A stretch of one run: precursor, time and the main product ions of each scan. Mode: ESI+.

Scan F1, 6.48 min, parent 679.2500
- intense [over 20%]: 337.1046	365.1375	366.1385
- moderate [5 to 20%]: 338.1086
- faint [up to 5%]: 117.0822	153.0901	186.1220	273.1896	325.2208	339.1112	367.1490	380.2477	380.7561	447.2916	495.3179	525.3497	583.8862	613.4122	641.4622	663.4885	677.4741	677.5467

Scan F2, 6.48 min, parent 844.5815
- intense [over 20%]: 844.5801
- moderate [5 to 20%]: 175.1275	233.1756	309.2777	841.5853	841.9231	842.2338	842.6534	842.9188
- faint [up to 5%]: 101.0601	108.0804	157.1183	186.1245	192.0622	337.0963	369.1823	504.2827	622.4293	724.3203	824.4821	840.5135	840.6182

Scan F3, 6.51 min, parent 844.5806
- intense [over 20%]: 844.5825
- moderate [5 to 20%]: 842.0997	842.2485	842.5918
- faint [up to 5%]: 95.0432	108.0815	137.1019	295.2656	337.0940	397.3779	398.1602	563.3793	592.9160	621.4178	679.4581	705.6351	731.5494	795.5616	840.6061	841.6732	841.9169	842.3150

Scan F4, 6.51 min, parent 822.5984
- intense [over 20%]: 99.0750	101.0914	108.0820	115.0689	117.0865	137.1010	157.1174	166.1285	175.1306	204.1545	233.1732	234.1876	262.1976	291.2124
- moderate [5 to 20%]: 81.0264	87.0407	171.1349	193.1395	320.2362	367.2690	465.3571	820.9072

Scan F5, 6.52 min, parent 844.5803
- intense [over 20%]: 844.5794
- moderate [5 to 20%]: 842.1068	842.6054
- faint [up to 5%]: 115.0856	233.1761	302.2086	331.2269	361.3135	366.1386	437.3369	506.3551	621.4122	679.4541	737.4955	840.6137	841.0988	841.5698	841.6174	841.9307	842.2464	842.4470	842.9199

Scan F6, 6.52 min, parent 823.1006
- intense [over 20%]: 115.0716	117.0865	137.1043	166.1258	175.1301	204.1527	233.1747	262.1950	291.2153	367.2711
- moderate [5 to 20%]: 87.0385	99.0766	101.0878	108.0822	157.1170	173.1066	176.1331	195.1467	224.1687	349.2547	407.3039	599.4369

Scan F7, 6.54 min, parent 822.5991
- intense [over 20%]: 87.0394	99.0751	101.0913	108.0822	115.0727	117.0876	137.1044	157.1214	159.1334	166.1267	175.1304	204.1542	233.1750	262.1977	291.2198	367.2682
- moderate [5 to 20%]: 146.1078	173.1151	215.1590	320.2427	426.3113	818.6119

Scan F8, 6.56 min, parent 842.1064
- intense [over 20%]: 87.0410	99.0763	115.0700	117.0872	175.1316	206.1440	224.1722	234.1873	302.2162	331.2269	365.1353	383.2188	490.8208	496.3253	563.3990	622.4221	679.4516	700.8088	786.6562	795.5592	839.6666	842.1020

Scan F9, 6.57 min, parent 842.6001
- intense [over 20%]: 99.0758	117.0873	157.1225	175.1295	176.1349	215.0196	233.1739	244.1629	258.2635	318.2251	331.2010	349.2624	496.3415	621.4178	627.2272	765.5649	834.1097	839.6609	840.0037	840.6608	842.6063
- moderate [5 to 20%]: 256.8999

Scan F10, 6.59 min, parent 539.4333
- intense [over 20%]: 282.2783	537.5408	539.4279
- moderate [5 to 20%]: 95.0837	161.0937	213.0532	213.7935	255.0896	258.2383	262.2592	281.2355	281.2987	283.2778	299.3066	337.1070	382.8262	397.3313	472.8234	489.7953	491.8031	537.2495	537.4477

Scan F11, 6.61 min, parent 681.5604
- intense [over 20%]: 337.1061	365.1360	366.1398
- moderate [5 to 20%]: 255.2672	313.3125	338.1093	621.5270
- faint [up to 5%]: 99.0803	99.1150	101.0910	117.0854	159.1395	175.1259	197.2233	314.2983	371.3510	622.5275	661.4471	662.4843	663.4509	679.4265	679.5441

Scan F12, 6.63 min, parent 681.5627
- intense [over 20%]: 337.1061	365.1360
- moderate [5 to 20%]: 117.0871	313.3115	338.1075	366.1368	621.5328
- faint [up to 5%]: 99.0759	108.0795	127.1436	175.1355	233.1737	255.2626	291.2125	307.2588	367.1407	368.1490	371.3506	549.3052	622.5264	664.6415	679.4364

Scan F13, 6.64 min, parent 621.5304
- intense [over 20%]: 85.0961	113.1284	117.0872	197.2247	255.2678	313.3101	314.3130	621.5316
- moderate [5 to 20%]: 99.1123	101.0912	127.1451	141.1611	155.1768	175.1310	198.2299	233.1740	251.1858	256.2719	371.3538	393.9713	540.0067	558.0148

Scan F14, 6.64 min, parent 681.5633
- intense [over 20%]: 337.1069	365.1351	366.1371
- moderate [5 to 20%]: 117.0857	255.2676	313.3080	338.1067	367.1413	621.5289	679.5535
- faint [up to 5%]: 99.0764	108.0807	137.1041	175.1298	233.1728	256.2647	381.2556	408.2738	447.2761	622.5370	663.4551	679.4880

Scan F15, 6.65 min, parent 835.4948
- intense [over 20%]: 186.1260	233.1726	273.1865	337.1054	338.1077
- moderate [5 to 20%]: 99.0753	115.0741	137.1049	215.1462	217.1771	235.1539	305.8768	322.2284	389.2644	447.2907	448.3012	458.3123	563.3793	679.4606	738.5156	795.5550	796.5631

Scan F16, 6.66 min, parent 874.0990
- intense [over 20%]: 872.5916	874.0995
- moderate [5 to 20%]: 99.0676	131.0672	175.1310	215.1395	227.0515	273.1758	280.2663	447.2907	484.2735	563.3771	611.8658	708.1680	853.4800	857.8627	869.6091	870.5739	871.1262	871.6616	872.0359	872.1315

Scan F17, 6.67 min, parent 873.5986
- intense [over 20%]: 873.5995
- moderate [5 to 20%]: 157.1215	331.2324	505.3308	521.3738	622.0068	679.4764	869.6682	870.6989	871.1115	871.5237	871.5952
- faint [up to 5%]: 142.1174	217.1049	329.1903	395.2847	450.2620	503.3121	640.9167	737.5150	869.5988	872.0666

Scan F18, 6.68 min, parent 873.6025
- intense [over 20%]: 873.6000
- moderate [5 to 20%]: 273.1829	871.1248	871.6130
- faint [up to 5%]: 155.1219	157.1183	166.1323	215.1600	274.0380	331.2247	365.1443	381.8229	428.1854	447.3063	467.2444	564.3716	621.4217	686.1373	735.4766	854.5224	870.6904	871.6855

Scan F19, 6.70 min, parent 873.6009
- intense [over 20%]: 873.5995
- moderate [5 to 20%]: 871.1208	871.6246
- faint [up to 5%]: 157.0957	217.0837	233.1803	253.0695	262.1995	273.1894	302.2127	389.2527	418.8299	447.2870	505.3394	515.1277	680.4611	795.5370	835.8741	868.7817	869.6737	870.6562	871.4908

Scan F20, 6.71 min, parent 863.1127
- intense [over 20%]: 101.0904	117.0880	157.1167	175.1311	186.1234	215.1444	233.1737	244.1675	273.1876	293.2078	302.2083	302.7115	331.2274	389.2612	503.3176	505.3338	563.3777	621.4199	737.4985	795.5386	859.0742	859.5926

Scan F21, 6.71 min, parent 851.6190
- intense [over 20%]: 108.0808	115.0715	117.0878	137.1040	157.1202	166.1259	175.1305	204.1518	233.1736	262.1939	291.2156	291.7188
- moderate [5 to 20%]: 99.0808	101.0894	158.1203	309.2297	320.2404	367.2706	407.2971	426.3122	541.3960	599.4344

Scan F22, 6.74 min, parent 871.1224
- intense [over 20%]: 99.0770	186.1205	233.1757	244.1683	295.0726	563.3647	737.4965	795.5237	869.1458	871.1239
- moderate [5 to 20%]: 197.1119	215.1482	235.1595	302.2081	332.2137	487.3294	629.2972	806.8744	830.4734	833.0257	862.5984	869.6075

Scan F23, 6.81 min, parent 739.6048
- intense [over 20%]: 115.0709	117.0873	137.1062	175.1320	233.1756	255.2668	313.3090	679.5756	680.5729
- moderate [5 to 20%]: 85.0920	87.0384	113.1298	176.1375	195.1462	256.2742	291.0439	291.2096	337.1102	349.2540	371.3524	433.3007	681.5640

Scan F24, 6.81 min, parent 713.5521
- intense [over 20%]: 713.5519
- moderate [5 to 20%]: 83.0805	108.0817	156.9880	157.1012	186.1216	188.9671	189.0087	227.1956	351.8083	367.1506	397.3526	415.1872	425.2670	447.2317	590.9247	710.4564	710.5165	711.4076	711.5757
- faint [up to 5%]: 206.1374	403.1441

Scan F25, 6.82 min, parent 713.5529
- intense [over 20%]: 713.5555
- moderate [5 to 20%]: 117.0869	273.1815	291.2128	447.2882	456.3136	711.5827
- faint [up to 5%]: 81.0628	121.0934	141.1311	161.0391	168.0993	171.1335	211.0931	245.8100	308.2252	338.0947	367.1523	418.2852	534.4819	649.9689	711.4700

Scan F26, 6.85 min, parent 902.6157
- intense [over 20%]: 902.6241
- moderate [5 to 20%]: 589.4247	899.6193	900.6594
- faint [up to 5%]: 83.0429	115.0717	179.1122	186.1210	356.9846	430.9958	449.1172	561.3727	569.5326	623.3540	716.6953	737.4863	775.1024	790.3071	837.6473	870.0154	893.1517	899.7097

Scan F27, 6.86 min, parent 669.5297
- intense [over 20%]: 669.5298
- moderate [5 to 20%]: 79.0588	87.0397	131.0995	137.0536	171.9959	311.3219	326.1591	334.9428	456.9552	493.3084	558.0347	597.3065	650.5151	666.4150	666.4388	667.3923	667.5618
- faint [up to 5%]: 237.1151	258.1841	421.2255	495.0269

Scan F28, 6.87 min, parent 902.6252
- intense [over 20%]: 902.6218
- moderate [5 to 20%]: 243.1531	321.0550	337.1037	900.1481	900.6419
- faint [up to 5%]: 81.0659	129.0494	187.1403	255.1636	283.2620	291.2147	331.7323	349.2098	389.2636	447.3129	632.4631	677.4377	679.4673	898.7038	899.4582	900.4091

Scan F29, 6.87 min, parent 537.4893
- intense [over 20%]: 282.2802	381.8023	426.7948	471.7981	489.8067	537.4843
- moderate [5 to 20%]: 97.0973	111.1143	167.1867	190.8713	262.2597	285.8164	299.3088	325.2024	336.7993	337.8073	399.8100	427.8026	491.8202	518.4954	534.8224	535.4604

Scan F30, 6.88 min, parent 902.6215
- intense [over 20%]: 902.6246
- moderate [5 to 20%]: 900.1447	900.6445
- faint [up to 5%]: 175.1419	185.1150	186.1292	216.1452	219.1739	233.0886	244.1694	266.0049	356.0680	367.2430	389.2619	408.9968	447.2871	563.3484	563.4129	621.4323	680.4560	795.5124	899.6410

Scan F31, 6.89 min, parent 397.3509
- intense [over 20%]: 395.3709	397.3465
- moderate [5 to 20%]: 115.9587	119.0818	299.1747	367.9934
- faint [up to 5%]: 134.9666	174.9873	177.1833	199.0082	235.2404	308.1507	311.2737	332.9427	355.8150	367.0699	368.1918	373.9485	377.2662	379.3611	380.2021	381.2909

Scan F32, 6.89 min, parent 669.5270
- intense [over 20%]: 669.5330
- moderate [5 to 20%]: 115.9617	117.0899	125.0576	154.9987	233.1501	253.8103	261.2214	280.1790	327.1970	329.1637	358.7722	366.2324	405.0489	512.9572	613.3322	649.0461	667.3151	667.4884
- faint [up to 5%]: 99.0755	667.4131	667.9038

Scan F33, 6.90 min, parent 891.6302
- intense [over 20%]: 117.0874	157.1010	157.1210	175.1328	186.1216	204.1551	215.1453	244.1663	273.1862	273.6946	302.2072	302.7041	360.7502	389.2466	445.2740	447.8282	563.3857	622.4180	679.4677	737.5024	887.5960	888.0945

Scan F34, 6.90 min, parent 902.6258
- intense [over 20%]: 902.6249
- moderate [5 to 20%]: 900.1423
- faint [up to 5%]: 99.0741	117.0862	215.1447	291.2276	336.2850	389.2499	447.2831	563.3796	607.3083	621.4113	622.4277	650.9775	679.4854	737.4730	795.5532	877.0221	899.1498	899.3051	899.6630	900.6537

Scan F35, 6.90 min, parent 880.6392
- intense [over 20%]: 99.0788	115.0742	117.0884	157.1199	166.1262	175.1342	204.1544	233.1767	262.1976	291.2203	349.2681
- moderate [5 to 20%]: 101.0859	108.0910	146.1079	159.1360	217.0959	231.1554	292.2218	309.2309	311.2357	358.3191	541.3893

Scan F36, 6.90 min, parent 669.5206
- intense [over 20%]: 669.5258
- moderate [5 to 20%]: 353.1671
- faint [up to 5%]: 79.0534	109.0641	124.0741	183.0649	185.0100	185.9483	189.1056	203.1413	242.0623	264.0524	273.1486	291.2154	337.1067	355.2232	450.0116	484.9138	545.1352	589.4699	648.0150	667.3587

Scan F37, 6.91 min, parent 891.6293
- intense [over 20%]: 99.0770	101.0894	117.0865	175.1312	185.1186	186.1228	215.1471	233.1719	244.1632	264.1803	273.1866	302.2069	331.2349	331.7267	418.2891	447.2912	563.3731	621.4263	679.4523	737.4938	888.0986	888.6011

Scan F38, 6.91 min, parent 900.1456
- intense [over 20%]: 133.0822	222.9996	244.1613	255.1614	273.1878	299.0593	311.2867	331.2127	377.2555	430.2861	447.3121	476.3258	485.2358	621.4199	679.4656	727.1290	737.5054	795.5551	817.2068	823.0247	823.4470	891.6396

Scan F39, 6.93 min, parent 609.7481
- intense [over 20%]: 248.1652	529.4075	609.7499
- moderate [5 to 20%]: 115.0732	117.0868	161.0773	204.0870	227.2041	232.1126	232.8141	281.2933	291.1579	309.9409	310.3132	311.3150	329.7056	411.3688	416.7662	442.3093	502.7999	576.4281	607.5245

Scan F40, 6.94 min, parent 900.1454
- intense [over 20%]: 186.1235	203.1845	215.1442	217.1001	244.1646	273.1006	371.2402	371.2648	389.2522	407.3001	447.2979	505.3325	623.4037	679.4555	737.5004	767.0070	795.5561	821.5527	853.6072	861.0950	897.6760	900.1515

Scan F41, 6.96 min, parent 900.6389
- intense [over 20%]: 98.0652	99.0800	115.0692	117.0853	157.0993	244.1689	447.2918	621.4156	679.4615	898.1633	900.6458
- moderate [5 to 20%]: 175.1274	259.0479	302.2112	320.2585	331.2415	563.3701	675.9637	863.0269	866.7041	892.1484	896.4951

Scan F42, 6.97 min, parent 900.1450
- intense [over 20%]: 101.0916	115.0710	157.1196	195.1492	215.1446	244.1611	273.1875	302.7047	329.2506	360.2602	388.2370	429.0801	503.3236	504.3118	505.3309	563.3792	621.4185	679.4595	680.4568	737.5034	795.5647	900.1426

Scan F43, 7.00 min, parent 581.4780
- intense [over 20%]: 581.4720
- moderate [5 to 20%]: 126.0584	133.0821	163.0692	177.1110	190.9853	265.1493	268.0192	283.2685	300.0776	400.0772	411.3536	462.7635	486.0833	520.9468	521.0474	535.5404	558.0163	578.6551	579.4978	579.5430	579.6589

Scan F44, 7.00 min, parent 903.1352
- intense [over 20%]: 903.1220
- moderate [5 to 20%]: 900.1395
- faint [up to 5%]: 159.1253	186.1222	331.2174	360.7536	448.2897	502.5179	505.3271	513.2743	679.4554	680.4800	737.4860	851.6907	859.9984	882.4841	892.9771	900.5845	900.6539	900.6947	901.1430	901.6212

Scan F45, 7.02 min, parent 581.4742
- intense [over 20%]: 578.6647	581.4741
- moderate [5 to 20%]: 113.0566	239.1461	257.1583	265.0065	267.1617	299.3097	301.1728	311.1536	337.1051	339.8879	411.3197	411.3692	412.3672	461.2739	537.5255	558.0322	579.3439	579.4851	579.6586	579.7196

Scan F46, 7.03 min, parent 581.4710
- intense [over 20%]: 581.4767
- moderate [5 to 20%]: 204.0885	209.0884	209.1909	212.9744	217.0298	249.0640	258.9731	262.2419	272.2579	321.0040	337.0390	348.2479	411.3556	436.2330	496.2651	535.4931	538.8918	563.5159	578.6634	579.3389	579.5345

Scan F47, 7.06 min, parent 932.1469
- intense [over 20%]: 932.1429
- moderate [5 to 20%]: 174.0713	227.2049	376.1596	389.2709	448.0937	477.0286	526.3731	537.3008	592.5315	616.5287	729.0858	735.9327	765.1911	784.5564	880.9583	928.6635	929.6111	929.6750	930.1815	930.2783	930.6378

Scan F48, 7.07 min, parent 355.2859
- intense [over 20%]: 355.2833
- moderate [5 to 20%]: 133.0854	142.9993	155.0074	175.1319	182.0125	189.0038	198.0784	223.1340	237.0733	251.9645	254.0362	255.1533	269.1355	273.2199	288.0993	288.1225	295.0589	306.9405	326.9436	335.0034	351.0129

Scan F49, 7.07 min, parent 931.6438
- intense [over 20%]: 931.6449
- moderate [5 to 20%]: 158.1193	187.1258	233.1733	245.1680	280.1774	339.0882	425.2746	509.4352	546.3538	565.5200	586.4817	620.3867	677.4424	796.5280	867.9947	868.0361	876.6264	886.6163	911.0279	929.1750	929.6745

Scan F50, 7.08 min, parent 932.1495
- intense [over 20%]: 930.6492	932.1492
- moderate [5 to 20%]: 447.3102	621.4217	847.9876	928.6350	929.1762	929.6595	930.1566
- faint [up to 5%]: 159.1412	175.1293	273.0995	300.2209	331.1945	331.2315	365.1491	389.2527	464.8859	619.4702	713.5287	857.9572	929.0889

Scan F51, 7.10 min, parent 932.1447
- intense [over 20%]: 930.6270	932.1447
- moderate [5 to 20%]: 929.1595	929.6630
- faint [up to 5%]: 99.0770	101.0926	116.0806	175.1336	182.0946	233.1788	273.1824	302.7097	331.7323	360.2578	389.2677	447.3134	513.2502	679.4396	679.4708	865.1328	928.1678	930.1669

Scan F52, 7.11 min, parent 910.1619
- intense [over 20%]: 87.0380	115.0700	117.0863	137.1021	175.1291	204.1537	233.1739	262.1965
- moderate [5 to 20%]: 99.0747	101.0915	159.1317	166.1266	195.1428	213.1461	290.9468	291.2223	320.7371	331.2029	358.2651	369.2320	498.0569	889.6118

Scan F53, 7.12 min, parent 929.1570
- intense [over 20%]: 115.0724	175.1352	186.1211	200.9853	206.1336	219.1390	265.0150	300.2204	336.2453	389.2451	448.8196	486.2332	853.5945	888.3438	893.5128	920.6534	921.1537	924.6856	925.9961	926.1089	926.6998	929.1561

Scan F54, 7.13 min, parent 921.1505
- intense [over 20%]: 87.0383	99.0769	117.0882	157.1006	157.1205	175.1340	186.1211	215.1446	233.1733	244.1650	273.1872	302.2119	302.7056	331.2308	447.2994	563.3887	621.4200	737.5103	795.5563	796.5491	853.5870	917.1093

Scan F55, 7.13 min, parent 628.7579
- intense [over 20%]: 625.4997	626.5032	628.7563
- moderate [5 to 20%]: 175.1308	194.1099	203.1006	228.8167	232.7950	233.1743	244.1725	251.1272	283.2609	290.1537	327.6538	328.1851	365.1449	438.2883	473.2792	494.8554	525.8568	540.9865	627.2574

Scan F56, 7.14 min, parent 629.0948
- intense [over 20%]: 629.0952
- moderate [5 to 20%]: 155.0783	195.1012	233.1115	233.8029	235.1566	247.8288	262.1248	319.1691	328.6830	330.1851	344.9022	349.2012	409.2764	447.2942	472.7630	473.7964	606.5117	609.2417	625.5018	626.4937	627.5048

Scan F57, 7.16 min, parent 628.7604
- intense [over 20%]: 628.7616
- moderate [5 to 20%]: 175.0673	175.0924	175.1261	181.0612	185.9820	195.0979	197.0828	203.0958	204.0939	247.8399	299.2569	323.2323	334.9314	445.2672	447.2865	481.2284	562.3030	563.3785	605.8798	625.4873	626.2206

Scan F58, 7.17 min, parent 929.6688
- intense [over 20%]: 157.0978	244.1651	737.5038	853.5861	929.6793
- moderate [5 to 20%]: 157.1154	175.1307	206.1462	236.1569	273.1847	309.2296	389.2506	510.1967	563.3754	563.4044	621.3607	621.4301	679.4612	758.3436	795.5413	854.5881	911.6327

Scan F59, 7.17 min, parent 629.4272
- intense [over 20%]: 117.0659	117.0886	148.0719	164.0784	166.1269	193.0102	193.7667	203.0976	213.7979	215.1382	252.8148	267.8460	319.1838	322.2176	325.2151	331.7276	358.1839	409.7707	438.2867	447.2896	485.7719	590.5093

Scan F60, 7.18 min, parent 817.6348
- intense [over 20%]: 817.6366
- moderate [5 to 20%]: 175.1302	814.6376	815.6185
- faint [up to 5%]: 83.0750	157.1287	158.1255	255.1453	275.0356	285.2463	299.2305	305.8715	311.3058	330.0834	441.0353	726.1799	727.4864	727.9567	742.9865	770.0043	786.5446	814.5466

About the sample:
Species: Homo sapiens
Instrument: maXis
Material: skin
Clinical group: healthy
Title: DrugMetabolism
